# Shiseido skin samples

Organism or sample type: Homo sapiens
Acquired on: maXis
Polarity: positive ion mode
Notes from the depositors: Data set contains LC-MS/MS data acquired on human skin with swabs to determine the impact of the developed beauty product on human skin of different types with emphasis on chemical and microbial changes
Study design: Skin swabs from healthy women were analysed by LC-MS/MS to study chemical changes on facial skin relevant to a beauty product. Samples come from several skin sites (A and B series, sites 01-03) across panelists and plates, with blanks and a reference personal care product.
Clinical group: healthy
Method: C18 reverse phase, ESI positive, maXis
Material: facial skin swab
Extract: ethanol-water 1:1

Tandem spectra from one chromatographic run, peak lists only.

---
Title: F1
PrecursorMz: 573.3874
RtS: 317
Mz: [554.9213,442.4903,437.1927,191.1249,161.1129,147.0994,133.0841,131.1055,117.0897,103.0755]
i: [0.13,0.11,0.26,0.11,0.15,0.51,0.18,0.11,0.31,1.00]

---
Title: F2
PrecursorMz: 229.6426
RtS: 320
Mz: [228.1174,227.2204,209.0647,193.9708,191.1196,191.0680,182.1158,169.0280,111.1218,100.0120]
i: [0.97,0.91,0.66,0.41,1.00,0.52,0.78,0.57,0.70,0.52]

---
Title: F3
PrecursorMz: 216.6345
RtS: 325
Mz: [215.1040,209.2050,208.2127,208.0595,207.7687,206.9705,105.0327]
i: [0.81,0.84,0.80,0.84,0.98,0.21,1.00]

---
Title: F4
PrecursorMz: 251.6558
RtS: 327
Mz: [246.9101,227.2209,226.2180,212.2445,209.1970,208.1997,207.0520,145.0142,100.9880,85.1015]
i: [0.23,0.23,1.00,0.26,0.29,0.54,0.45,0.24,0.27,0.24]

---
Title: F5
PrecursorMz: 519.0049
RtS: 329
Mz: [508.0040,507.4954,498.4897,377.2487,345.1955,339.9338,291.9388,240.2655,199.1005,103.0752]
i: [0.27,1.00,0.88,0.26,0.30,0.30,0.23,0.20,0.21,0.31]

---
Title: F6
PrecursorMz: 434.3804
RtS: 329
Mz: [434.3831,368.3544,367.3645,327.3787,322.8783,284.3023,240.2668,211.1084,191.1250,120.9874]
i: [1.00,0.06,0.06,0.07,0.05,0.05,0.22,0.05,0.07,0.05]

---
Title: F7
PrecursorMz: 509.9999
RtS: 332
Mz: [507.5110,498.5087,498.4582,438.2819,376.0518,334.0269,247.9232,177.1121,147.1003,117.0899]
i: [1.00,0.32,0.36,0.32,0.34,0.37,0.35,0.46,0.47,0.34]

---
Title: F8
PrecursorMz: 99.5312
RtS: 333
Mz: [97.0302,96.0057,88.0244,80.9918,79.0176]
i: [0.24,0.31,1.00,0.40,0.26]

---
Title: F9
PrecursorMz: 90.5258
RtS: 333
Mz: [88.1151,88.0245,87.0046,79.0961,79.0176]
i: [0.27,1.00,0.07,0.09,0.22]

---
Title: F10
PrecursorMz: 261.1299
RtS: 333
Mz: [261.1298,252.9483,246.9855,227.0770,191.0567,138.0031]
i: [1.00,0.10,0.08,0.10,0.07,0.02]

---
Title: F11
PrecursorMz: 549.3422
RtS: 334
Mz: [549.3431,547.5305,547.3438,546.9106,546.3269,526.9923,395.8000,147.1012,131.1053,103.0750]
i: [1.00,0.14,0.10,0.10,0.12,0.10,0.09,0.12,0.10,0.22]

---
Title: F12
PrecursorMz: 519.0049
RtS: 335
Mz: [516.5029,507.9934,507.5016,498.4921,447.2548,177.1110,147.0999,134.9894,117.0924,103.0771]
i: [0.24,0.59,1.00,0.54,0.24,0.35,0.24,0.24,0.54,0.36]

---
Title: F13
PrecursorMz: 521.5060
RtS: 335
Mz: [507.4979,499.0069,498.4828,231.1370,175.9863,161.1174,147.1020,133.0843,131.1060,117.0896]
i: [1.00,0.15,0.42,0.15,0.18,0.20,0.15,0.30,0.18,0.27]

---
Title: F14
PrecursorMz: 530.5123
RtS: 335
Mz: [528.3276,527.8329,527.3253,518.9926,507.5019,498.9895,433.4783,296.0026,249.0577,90.0647]
i: [0.50,1.00,0.42,0.23,0.24,0.25,0.26,0.26,0.24,0.21]

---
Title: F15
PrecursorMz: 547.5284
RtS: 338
Mz: [545.6518,420.3830,377.2036,340.2127,239.1192,237.0099,191.1268,133.9750,133.0635,101.0618]
i: [1.00,0.93,0.76,0.75,0.71,0.70,0.75,0.65,0.76,0.77]

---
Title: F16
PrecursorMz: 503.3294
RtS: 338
Mz: [436.8986,368.8796,311.1820,305.3679,147.1012,133.0821,131.1089,131.0903,117.0851,104.0797]
i: [0.48,0.57,0.55,0.64,1.00,0.48,0.90,0.47,0.57,0.56]

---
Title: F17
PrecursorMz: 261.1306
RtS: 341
Mz: [261.1298,244.1391,237.0623,235.1512,219.0675,215.1019,214.9205,207.9098,161.9103]
i: [1.00,0.06,0.07,0.02,0.06,0.05,0.09,0.06,0.02]

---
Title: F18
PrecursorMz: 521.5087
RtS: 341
Mz: [521.5089,516.5105,507.9986,507.4927,498.4965,473.9321,407.2090,373.7725,285.8778,184.0762]
i: [0.22,0.19,0.61,1.00,0.37,0.19,0.20,0.20,0.19,0.26]

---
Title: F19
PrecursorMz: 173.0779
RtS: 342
Mz: [173.0796,164.9632,156.0696,154.0744,149.9416,131.0830,90.9002]
i: [1.00,0.02,0.13,0.27,0.06,0.14,0.12]

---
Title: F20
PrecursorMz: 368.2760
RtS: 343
Mz: [368.2750,353.8914,351.2372,349.9082,295.3240,291.1379,284.8928,251.0170,228.9576,95.0802]
i: [1.00,0.09,0.09,0.08,0.10,0.07,0.08,0.07,0.08,0.08]

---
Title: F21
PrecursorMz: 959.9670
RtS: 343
Mz: [959.9611,957.9863,942.0339,732.6622,729.4493,717.7422,635.8058,621.7536,440.2082,395.0032]
i: [1.00,0.77,0.33,0.35,0.44,0.43,0.59,0.46,0.39,0.33]

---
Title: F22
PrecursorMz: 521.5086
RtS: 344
Mz: [511.5079,507.9992,507.4922,498.4904,492.5125,480.4831,350.8710,279.0118,246.9183,147.1004]
i: [0.17,0.40,1.00,0.54,0.15,0.40,0.17,0.15,0.17,0.15]

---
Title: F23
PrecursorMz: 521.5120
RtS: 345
Mz: [509.9979,507.9996,507.4981,498.4812,340.9343,322.8621,322.8283,304.1831,264.1662,103.0784]
i: [0.30,0.39,1.00,0.35,0.22,0.24,0.22,0.21,0.20,0.34]

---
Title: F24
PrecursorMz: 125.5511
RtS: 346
Mz: [104.0299,88.9890,88.9540]
i: [0.76,0.63,1.00]

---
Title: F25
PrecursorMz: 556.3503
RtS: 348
Mz: [556.3536,553.8909,491.8138,448.3891,303.7102,271.1615,147.0931,133.0859,117.0876,87.0818]
i: [1.00,0.11,0.13,0.12,0.12,0.13,0.11,0.12,0.17,0.13]

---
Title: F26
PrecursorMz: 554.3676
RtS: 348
Mz: [528.7745,503.0864,299.1563,177.1139,175.1319,161.1152,155.0130,145.0889,132.1234,131.1066]
i: [0.54,0.57,0.61,0.76,0.50,0.88,0.50,0.50,0.57,1.00]

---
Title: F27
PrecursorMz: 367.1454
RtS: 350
Mz: [367.1471,305.1989,287.1887,279.1815,275.8532,261.1726,259.1619,243.1584,241.1463,101.0633]
i: [0.88,0.33,1.00,0.13,0.09,0.24,0.13,0.13,0.27,0.09]

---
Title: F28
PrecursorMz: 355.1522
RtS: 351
Mz: [355.1519,353.2944,353.1949,312.2561,303.9109,296.2930,224.1255,220.9356,219.0507,137.1337]
i: [1.00,0.02,0.03,0.03,0.04,0.04,0.04,0.02,0.02,0.03]

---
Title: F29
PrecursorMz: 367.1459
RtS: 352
Mz: [367.1457,349.1363,305.2000,288.1987,287.1839,277.1681,261.1780,259.1537,243.1629,242.1485]
i: [1.00,0.42,0.26,0.27,0.40,0.17,0.31,0.16,0.38,0.13]

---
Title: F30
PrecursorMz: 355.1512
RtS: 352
Mz: [355.1500,353.2458,275.2084,253.2116,242.0019,241.1947,237.0693,167.1105,142.9373,103.0768]
i: [1.00,0.05,0.04,0.04,0.05,0.04,0.10,0.05,0.04,0.08]

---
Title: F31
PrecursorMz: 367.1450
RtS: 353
Mz: [367.1440,349.1348,343.1587,305.2004,288.2505,288.1921,287.1817,268.1680,261.1794,241.1542]
i: [1.00,0.16,0.10,0.40,0.12,0.13,0.31,0.09,0.10,0.29]

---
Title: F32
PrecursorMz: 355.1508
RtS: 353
Mz: [355.1530,353.2231,337.1995,330.9305,282.8533,237.0623,219.0504,217.0266,211.0872,209.0711]
i: [1.00,0.12,0.11,0.11,0.11,0.12,0.19,0.10,0.18,0.12]

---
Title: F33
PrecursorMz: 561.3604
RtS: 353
Mz: [561.3612,559.7321,559.3741,559.3491,424.8802,362.8423,209.1461,147.1088,104.0779,89.0653]
i: [1.00,0.05,0.06,0.05,0.04,0.05,0.04,0.05,0.04,0.10]

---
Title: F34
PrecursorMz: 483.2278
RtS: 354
Mz: [483.2244,481.2506,464.9620,367.1452,344.2059,338.8588,287.1938,271.0208,173.0512,131.1069]
i: [1.00,0.39,0.23,0.26,0.27,0.26,0.27,0.26,0.28,0.25]

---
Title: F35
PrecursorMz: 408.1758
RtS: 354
Mz: [388.8877,387.4363,386.1659,364.2133,361.3717,350.1372,245.1461,227.2033,206.8989,91.0533]
i: [0.80,0.80,0.66,0.64,0.71,0.61,0.69,1.00,0.60,0.58]

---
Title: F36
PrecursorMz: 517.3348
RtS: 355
Mz: [517.3344,507.9934,507.5079,498.4948,461.7834,398.9606,356.8089,271.9272,159.0461,137.1333]
i: [1.00,0.08,0.11,0.08,0.05,0.05,0.06,0.05,0.05,0.05]

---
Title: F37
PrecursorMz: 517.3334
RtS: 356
Mz: [517.3367,507.4924,498.4893,474.1286,437.0083,433.9593,273.9868,250.9086,209.1263,189.1494]
i: [1.00,0.13,0.07,0.04,0.05,0.04,0.04,0.05,0.04,0.04]

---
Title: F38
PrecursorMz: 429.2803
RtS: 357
Mz: [429.2831,427.3320,424.1648,419.4997,334.1962,252.9101,213.0029,207.0558,180.1510,131.0798]
i: [1.00,0.06,0.05,0.07,0.05,0.05,0.05,0.05,0.05,0.06]

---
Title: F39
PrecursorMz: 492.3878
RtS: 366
Mz: [492.3926,282.1909,255.2534,254.2476,133.0843]
i: [0.43,0.06,0.06,1.00,0.04]

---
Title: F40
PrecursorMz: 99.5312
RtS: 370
Mz: [91.0246,90.0102,88.0205,87.0055,79.0154]
i: [0.52,0.47,1.00,0.35,0.46]

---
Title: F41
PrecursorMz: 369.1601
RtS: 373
Mz: [369.1654,367.2520,351.1617,345.2112,263.0836,199.0923,190.9536,172.9402,157.0815,136.9236]
i: [1.00,0.22,0.15,0.18,0.26,0.81,0.61,0.34,0.40,0.30]

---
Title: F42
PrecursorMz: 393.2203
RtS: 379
Mz: [393.2199,264.1167,263.0783,219.0545,211.0901,207.0566,189.0774,167.0659,159.1194,105.0711]
i: [1.00,0.14,0.07,0.04,0.10,0.06,0.05,0.08,0.06,0.06]

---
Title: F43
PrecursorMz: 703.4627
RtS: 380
Mz: [703.4618,701.4508,305.2320,304.2353,303.2315,241.1940,189.1096,177.1101,133.0886]
i: [1.00,0.04,0.04,0.20,0.90,0.04,0.05,0.05,0.04]

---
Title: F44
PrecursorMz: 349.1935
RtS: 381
Mz: [349.1966,347.2421,307.1069,263.0750,220.0952,219.0552,211.0913,189.0430,145.0528,119.0887]
i: [1.00,0.06,0.07,0.10,0.13,0.10,0.07,0.12,0.08,0.09]

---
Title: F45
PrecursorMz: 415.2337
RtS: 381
Mz: [415.2329,377.1485,307.1084,303.2346,289.1002,286.1302,255.1195,241.2014,219.0528,207.0531]
i: [1.00,0.05,0.06,0.07,0.04,0.11,0.05,0.04,0.04,0.05]

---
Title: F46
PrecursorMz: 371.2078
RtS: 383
Mz: [371.2082,351.1355,307.1049,290.1664,281.0856,242.1071,233.1044,211.0900,207.0547,147.1189]
i: [1.00,0.07,0.11,0.03,0.04,0.11,0.04,0.11,0.05,0.04]

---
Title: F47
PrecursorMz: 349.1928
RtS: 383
Mz: [349.1952,307.1061,303.2306,289.0976,263.0809,220.0981,211.0919,189.0746,154.0776,145.0567]
i: [1.00,0.10,0.07,0.07,0.17,0.25,0.15,0.08,0.05,0.05]

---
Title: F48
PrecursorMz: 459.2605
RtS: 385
Mz: [459.2583,413.6900,304.2262,303.2305,299.1464,277.1310,263.0758,255.1176,233.1092,233.0561]
i: [1.00,0.06,0.06,0.12,0.10,0.11,0.09,0.05,0.07,0.05]

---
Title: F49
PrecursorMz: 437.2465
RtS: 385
Mz: [437.2472,307.1029,303.2348,277.1266,233.1028,211.0925,207.0534,189.0779,189.0409,167.0748]
i: [1.00,0.10,0.13,0.13,0.09,0.10,0.09,0.14,0.17,0.07]

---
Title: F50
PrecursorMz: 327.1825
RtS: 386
Mz: [327.1835,325.2385,307.1038,263.0802,198.0818,189.1735,189.0791,173.1332,167.0629,154.0554]
i: [1.00,0.13,0.08,0.07,0.33,0.06,0.16,0.08,0.13,0.09]

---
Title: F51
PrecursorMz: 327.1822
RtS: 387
Mz: [327.1817,325.2348,307.1030,303.2325,251.0753,219.0483,207.0486,189.0893,167.0664,133.0988]
i: [1.00,0.12,0.09,0.11,0.05,0.09,0.05,0.07,0.07,0.08]

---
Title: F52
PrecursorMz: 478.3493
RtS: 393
Mz: [478.3456,454.7691,450.2251,444.2728,361.1640,255.2297,251.0768,244.9083,189.0500,109.1012]
i: [1.00,0.08,0.06,0.06,0.07,0.08,0.06,0.05,0.05,0.06]

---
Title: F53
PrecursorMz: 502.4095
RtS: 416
Mz: [502.4081,309.2960,308.2932]
i: [0.55,0.14,1.00]

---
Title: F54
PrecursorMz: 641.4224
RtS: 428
Mz: [641.4225,639.4697,284.2655,283.2618,133.0849]
i: [1.00,0.10,0.10,0.41,0.03]

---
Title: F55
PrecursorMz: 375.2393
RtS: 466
Mz: [375.2401,373.3840,351.1288,311.2891,307.1052,242.1072,233.1032,207.0563,189.0782,167.0623]
i: [1.00,0.28,0.12,0.30,0.12,0.19,0.27,0.11,0.25,0.15]

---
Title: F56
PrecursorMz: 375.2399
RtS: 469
Mz: [373.3900,353.7401,311.2928,307.1202,307.0933,302.6857,301.1961,281.0870,189.0507,174.0676]
i: [1.00,0.46,0.95,0.32,0.28,0.30,0.42,0.44,0.28,0.44]

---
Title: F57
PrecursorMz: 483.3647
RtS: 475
Mz: [483.3653,481.3515,480.8166,325.3080,312.2981,311.2942,267.2676]
i: [1.00,0.42,0.02,0.02,0.04,0.08,0.02]

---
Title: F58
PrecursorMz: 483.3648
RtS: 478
Mz: [483.3653,481.3502,464.4027,325.3074,312.3066,311.2929,177.1156,97.1090]
i: [1.00,0.40,0.03,0.03,0.03,0.18,0.02,0.02]

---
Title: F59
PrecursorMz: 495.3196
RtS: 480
Mz: [495.3213,493.2905,492.8302,449.8001,365.7561,334.2056,311.2944,307.1593,210.1112,133.0895]
i: [1.00,0.21,0.12,0.12,0.13,0.15,0.16,0.18,0.15,0.17]

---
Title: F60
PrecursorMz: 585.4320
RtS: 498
Mz: [585.4342,583.4145,582.4010,561.8463,517.4175,273.1385,233.0695,175.1366,171.1374,133.0868]
i: [1.00,0.29,0.04,0.02,0.02,0.02,0.02,0.02,0.02,0.02]
